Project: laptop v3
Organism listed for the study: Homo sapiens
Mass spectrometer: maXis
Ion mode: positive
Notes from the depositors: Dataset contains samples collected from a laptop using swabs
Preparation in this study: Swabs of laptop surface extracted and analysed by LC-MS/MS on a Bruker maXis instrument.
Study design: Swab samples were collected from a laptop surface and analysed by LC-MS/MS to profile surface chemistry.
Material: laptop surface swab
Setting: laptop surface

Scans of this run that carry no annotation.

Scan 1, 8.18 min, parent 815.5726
TOP, 50-100% | 815.572
MID, 5-20% | 471.322; 812.557; 813.560; 813.622
LOW, 0-5% | 144.992; 226.953; 231.064; 251.094; 337.109; 365.141; 471.358; 611.926; 747.394; 803.456; 807.531; 812.471; 813.054

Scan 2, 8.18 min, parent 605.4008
TOP, 50-100% | 225.074; 493.283; 545.386; 602.393; 602.454; 603.451
HIGH, 20-50% | 158.107; 179.070; 192.076; 197.977; 265.959; 284.062; 321.154; 321.186; 333.184; 364.299; 365.140; 433.243

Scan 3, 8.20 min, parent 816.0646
TOP, 50-100% | 816.070
MID, 5-20% | 139.077; 236.990; 295.117; 365.142; 365.208; 471.346; 490.413; 537.401; 608.049; 611.919; 641.808; 745.526; 747.519; 770.150; 812.568; 813.562; 813.601

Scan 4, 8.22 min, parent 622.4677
TOP, 50-100% | 622.465
MID, 5-20% | 82.069; 100.041; 111.047; 151.086; 255.989; 273.188; 331.230; 335.183; 345.203; 466.198; 488.290; 618.139; 618.923; 619.456; 619.544; 620.455; 620.951

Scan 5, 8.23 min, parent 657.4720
TOP, 50-100% | 657.466
HIGH, 20-50% | 261.150; 401.231; 587.401; 654.439; 655.467
MID, 5-20% | 105.067; 211.090; 217.084; 233.073; 267.155; 333.201; 402.234; 403.251; 405.264; 641.432; 641.473; 643.464

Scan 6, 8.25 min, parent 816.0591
TOP, 50-100% | 816.067
HIGH, 20-50% | 813.528; 813.579
MID, 5-20% | 275.200; 351.232; 375.214; 397.170; 463.004; 505.380; 537.383; 574.411; 619.509; 675.593; 747.548; 812.589; 812.638; 813.707; 814.048

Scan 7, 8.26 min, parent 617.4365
TOP, 50-100% | 333.167; 617.441
HIGH, 20-50% | 240.961; 334.171; 335.178; 335.220; 336.183; 577.329; 615.445
MID, 5-20% | 146.937; 201.145; 331.152; 334.084; 335.207; 361.190; 458.378; 614.525; 615.122

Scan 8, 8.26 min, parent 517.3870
TOP, 50-100% | 233.116
HIGH, 20-50% | 517.385
MID, 5-20% | 104.062; 234.120
LOW, 0-5% | 122.879; 147.109; 158.961; 236.127

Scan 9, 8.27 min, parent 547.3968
TOP, 50-100% | 547.399
MID, 5-20% | 161.099; 203.150; 213.821; 222.117; 249.114; 265.146; 289.117; 300.872; 372.358; 479.368; 480.365; 486.298; 512.500; 514.749; 543.907; 545.396; 545.415

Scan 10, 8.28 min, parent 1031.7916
TOP, 50-100% | 233.114; 517.386
HIGH, 20-50% | 518.386; 519.398; 537.398
MID, 5-20% | 141.098; 191.114; 226.954; 234.124; 235.128; 265.966; 535.315; 536.406; 538.403; 888.613; 1028.664; 1029.619; 1029.694

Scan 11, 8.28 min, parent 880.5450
TOP, 50-100% | 365.137; 366.139
HIGH, 20-50% | 265.965; 537.392; 538.392
MID, 5-20% | 158.963; 169.088; 226.953; 351.215; 362.926; 367.153; 401.235; 597.399; 722.569; 810.590; 816.048; 877.654; 878.598

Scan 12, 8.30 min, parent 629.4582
TOP, 50-100% | 226.956; 345.204; 346.205; 347.230; 349.166; 626.444; 627.456; 629.462
HIGH, 20-50% | 101.059; 115.113; 158.975; 185.132; 194.771; 375.220; 377.200; 559.345; 562.417; 594.416

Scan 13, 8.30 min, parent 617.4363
TOP, 50-100% | 617.440
HIGH, 20-50% | 335.183; 615.420
MID, 5-20% | 130.910; 158.112; 184.887; 195.096; 215.180; 240.961; 315.164; 333.169; 334.172; 336.190; 358.193; 363.220; 577.327; 592.372; 615.090

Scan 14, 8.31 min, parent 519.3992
TOP, 50-100% | 233.115; 235.131; 519.399
HIGH, 20-50% | 234.118; 517.376
MID, 5-20% | 93.073; 116.935; 121.104; 151.103; 223.132; 233.143; 234.157; 260.844; 261.188; 264.166; 270.833; 326.190; 463.282

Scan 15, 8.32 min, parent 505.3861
TOP, 50-100% | 505.382
MID, 5-20% | 129.986; 158.968; 159.114; 179.104; 184.894; 185.134; 219.151; 246.240; 283.147; 298.267; 324.902; 386.253; 404.223; 412.872; 432.408; 487.165; 502.398

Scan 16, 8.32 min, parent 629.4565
TOP, 50-100% | 345.206; 627.414; 627.470
HIGH, 20-50% | 123.117; 158.958; 173.150; 185.137; 231.195; 334.175; 346.213; 377.237; 411.391; 429.273; 485.372; 530.426; 543.391; 563.424; 626.029

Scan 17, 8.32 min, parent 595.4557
TOP, 50-100% | 313.198; 595.456
HIGH, 20-50% | 317.170
MID, 5-20% | 158.958; 158.983; 167.118; 232.216; 261.165; 268.195; 315.148; 315.204; 327.336; 365.126; 437.375; 538.425; 592.450; 593.383; 593.419

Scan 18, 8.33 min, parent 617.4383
TOP, 50-100% | 617.438
HIGH, 20-50% | 333.169
MID, 5-20% | 243.145; 315.157; 331.144; 334.171; 361.197; 615.421; 615.508
LOW, 0-5% | 150.997; 240.960; 270.172; 277.179; 335.178; 352.196; 528.405; 570.937; 579.425

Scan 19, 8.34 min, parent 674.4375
TOP, 50-100% | 640.446; 640.949
HIGH, 20-50% | 641.448; 672.467
MID, 5-20% | 223.093; 226.950; 235.134; 265.962; 317.166; 333.207; 347.224; 389.224; 417.226; 418.231; 537.392; 639.429; 648.112; 671.459

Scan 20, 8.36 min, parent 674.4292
TOP, 50-100% | 640.442; 640.944
HIGH, 20-50% | 641.443; 671.480
MID, 5-20% | 129.987; 158.964; 227.956; 265.965; 317.170; 318.176; 337.110; 365.134; 417.220; 418.228; 603.500; 605.440; 641.938; 672.486

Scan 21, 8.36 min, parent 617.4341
TOP, 50-100% | 617.433
MID, 5-20% | 233.120; 319.180; 331.147; 333.165; 334.168; 335.170; 342.377; 361.200; 361.227; 390.192; 502.308; 577.419; 614.435; 615.412
LOW, 0-5% | 153.096; 161.101; 261.151

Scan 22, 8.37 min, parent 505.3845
TOP, 50-100% | 505.383
MID, 5-20% | 109.101; 184.908; 195.090; 215.078; 222.083; 243.116; 268.820; 311.883; 365.128; 373.262; 391.250; 430.361; 432.290; 434.289; 485.308; 502.383; 503.446

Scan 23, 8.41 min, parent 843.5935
TOP, 50-100% | 843.596
HIGH, 20-50% | 226.955; 840.572; 841.660
MID, 5-20% | 167.107; 289.140; 304.964; 334.222; 430.909; 472.888; 508.948; 558.334; 599.440; 757.044; 775.620; 839.571; 841.606; 841.708

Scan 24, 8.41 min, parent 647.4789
TOP, 50-100% | 645.474; 647.474
HIGH, 20-50% | 391.242; 465.394
MID, 5-20% | 233.073; 265.145; 335.226; 361.191; 361.218; 363.173; 389.234; 392.251; 393.220; 405.210; 503.410; 561.409; 573.447; 644.466

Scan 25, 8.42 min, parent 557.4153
TOP, 50-100% | 137.065; 149.015; 164.919; 191.183; 204.179; 299.173; 301.175; 301.223; 303.156; 373.222; 555.380; 555.408
HIGH, 20-50% | 181.127; 217.048; 249.118; 261.146; 303.194; 338.104

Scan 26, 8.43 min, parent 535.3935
TOP, 50-100% | 535.394
MID, 5-20% | 107.083; 158.955; 205.956; 238.835; 249.149; 263.153; 277.174; 300.271; 407.274; 415.826; 454.667; 489.242; 492.419; 532.344; 532.379; 533.370; 533.445

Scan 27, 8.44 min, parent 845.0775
TOP, 50-100% | 845.083
HIGH, 20-50% | 841.581; 841.681; 842.582
MID, 5-20% | 216.925; 217.077; 301.206; 319.156; 365.129; 422.241; 430.909; 471.336; 578.391; 814.525; 830.310; 841.646; 842.507; 842.662

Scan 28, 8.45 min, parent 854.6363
TOP, 50-100% | 854.629
HIGH, 20-50% | 601.339
MID, 5-20% | 155.067; 158.035; 158.961; 197.144; 200.956; 223.086; 226.956; 233.084; 283.020; 345.203; 407.207; 516.318; 545.448; 587.366; 758.114; 851.551

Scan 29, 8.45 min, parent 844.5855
TOP, 50-100% | 844.589
HIGH, 20-50% | 265.961
MID, 5-20% | 158.962; 226.945; 276.169; 290.146; 337.112; 401.931; 430.922; 729.517; 732.664; 753.156; 778.608; 840.682; 841.588; 841.679; 842.467; 842.563

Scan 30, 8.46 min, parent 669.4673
TOP, 50-100% | 669.467
HIGH, 20-50% | 158.963; 226.951; 265.966; 417.232; 667.473; 667.547
MID, 5-20% | 185.126; 238.949; 283.256; 291.126; 315.163; 385.214; 415.214; 429.280; 618.436; 666.460; 666.503
